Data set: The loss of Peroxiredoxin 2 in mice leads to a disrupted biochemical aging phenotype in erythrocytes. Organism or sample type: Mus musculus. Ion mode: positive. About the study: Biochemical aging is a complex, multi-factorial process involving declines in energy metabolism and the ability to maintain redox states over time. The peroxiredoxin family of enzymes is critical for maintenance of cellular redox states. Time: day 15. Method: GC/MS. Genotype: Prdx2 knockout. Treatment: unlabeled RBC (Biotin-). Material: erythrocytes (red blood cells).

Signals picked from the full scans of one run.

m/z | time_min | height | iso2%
82.1 | 4.86 | 8.3e5 | -
81.1 | 4.86 | 6.6e5 | -
59.1 | 4.86 | 3.7e5 | -
83.1 | 4.86 | 3.5e5 | -
207.3 | 4.89 | 4.3e5 | -
143.1 | 4.89 | 2.2e6 | 6
70.1 | 4.89 | 3.9e5 | -
203.2 | 4.89 | 3.0e5 | -
72.1 | 4.90 | 4.0e5 | -
73.0 | 4.93 | 5.3e6 | -
102.1 | 4.93 | 4.2e6 | 5
147.1 | 4.93 | 2.2e6 | 9
101.1 | 4.93 | 3.9e5 | -
66.1 | 4.93 | 3.5e5 | -
188.2 | 5.02 | 5.1e5 | -
130.1 | 5.02 | 5.0e5 | -
174.1 | 5.02 | 3.6e5 | -
267.0 | 5.04 | 7.8e5 | -
355.2 | 5.04 | 6.1e5 | 26
158.1 | 5.09 | 4.0e5 | 13
86.1 | 5.11 | 1.3e6 | 2
72.2 | 5.12 | 3.7e5 | -
191.2 | 5.13 | 4.5e5 | -
147.1 | 5.32 | 1.2e6 | -
91.1 | 5.33 | 3.5e6 | -
92.1 | 5.33 | 2.2e6 | -
148.1 | 5.33 | 9.5e5 | -
65.1 | 5.33 | 3.5e5 | -
241.1 | 5.40 | 6.0e5 | 7
146.6 | 5.42 | 4.6e5 | -
221.0 | 5.43 | 1.7e6 | -
72.4 | 5.43 | 9.3e5 | -
207.1 | 5.43 | 7.9e5 | 16
336.1 | 5.43 | 5.0e5 | -
223.2 | 5.43 | 3.2e5 | -
73.0 | 5.43 | 5.8e6 | 10
221.2 | 5.43 | 1.5e6 | -
248.1 | 5.43 | 8.1e5 | 14
225.1 | 5.43 | 6.8e5 | -
222.1 | 5.43 | 5.6e5 | -
151.1 | 5.43 | 4.2e5 | 9
126.1 | 5.46 | 4.8e5 | -
58.1 | 5.46 | 3.9e5 | -
207.1 | 5.57 | 7.5e5 | -
224.2 | 5.57 | 3.8e5 | -
220.1 | 5.57 | 3.6e5 | -
73.0 | 5.57 | 6.0e6 | -
221.1 | 5.57 | 3.6e6 | 15
225.1 | 5.57 | 2.0e6 | 13
147.1 | 5.57 | 1.2e6 | 9
248.1 | 5.57 | 1.1e6 | 13
72.2 | 5.57 | 1.1e6 | -
77.1 | 5.57 | 6.3e5 | 5
100.0 | 5.57 | 4.7e5 | 4
205.1 | 5.57 | 4.2e5 | -
189.2 | 5.57 | 3.5e5 | -
198.2 | 5.63 | 3.7e5 | 9
73.0 | 5.64 | 4.6e6 | 9
147.1 | 5.64 | 2.3e6 | -
174.1 | 5.64 | 6.1e5 | 17
192.1 | 5.64 | 5.8e5 | 13
148.1 | 5.64 | 4.9e5 | -
77.1 | 5.64 | 4.7e5 | -
103.1 | 5.64 | 4.2e5 | -
151.1 | 5.64 | 4.2e5 | -
72.2 | 5.65 | 6.1e5 | -
281.1 | 5.65 | 4.1e5 | 16
211.1 | 5.80 | 8.0e5 | 12
72.4 | 5.82 | 3.9e5 | -
174.2 | 5.83 | 1.4e6 | 7
189.2 | 5.99 | 1.3e6 | -
146.2 | 5.99 | 5.5e5 | -
147.1 | 6.00 | 2.7e6 | 7
171.2 | 6.00 | 5.4e5 | -
74.1 | 6.00 | 3.1e5 | -
73.2 | 6.08 | 5.0e5 | -
100.1 | 6.13 | 1.1e6 | -
170.2 | 6.14 | 4.4e5 | -
296.4 | 6.19 | 2.0e6 | -
162.1 | 6.19 | 7.0e5 | -
299.1 | 6.20 | 1.6e8 | 12
73.0 | 6.20 | 6.0e7 | 6
314.1 | 6.20 | 1.8e7 | 14
298.0 | 6.20 | 1.5e7 | -
133.0 | 6.20 | 1.1e7 | -
283.1 | 6.20 | 9.4e6 | 14
207.1 | 6.20 | 9.1e6 | 18
211.0 | 6.20 | 8.8e6 | 8
193.0 | 6.20 | 6.3e6 | 21
147.1 | 6.20 | 6.1e6 | 12
191.1 | 6.20 | 5.9e6 | -
297.1 | 6.20 | 4.5e6 | -
91.0 | 6.20 | 4.5e6 | -
225.1 | 6.20 | 3.9e6 | -
135.0 | 6.20 | 3.3e6 | -
92.1 | 6.20 | 2.9e6 | 1
295.6 | 6.20 | 2.6e6 | -
115.0 | 6.20 | 2.2e6 | -
131.1 | 6.20 | 2.1e6 | -
59.1 | 6.20 | 2.1e6 | -
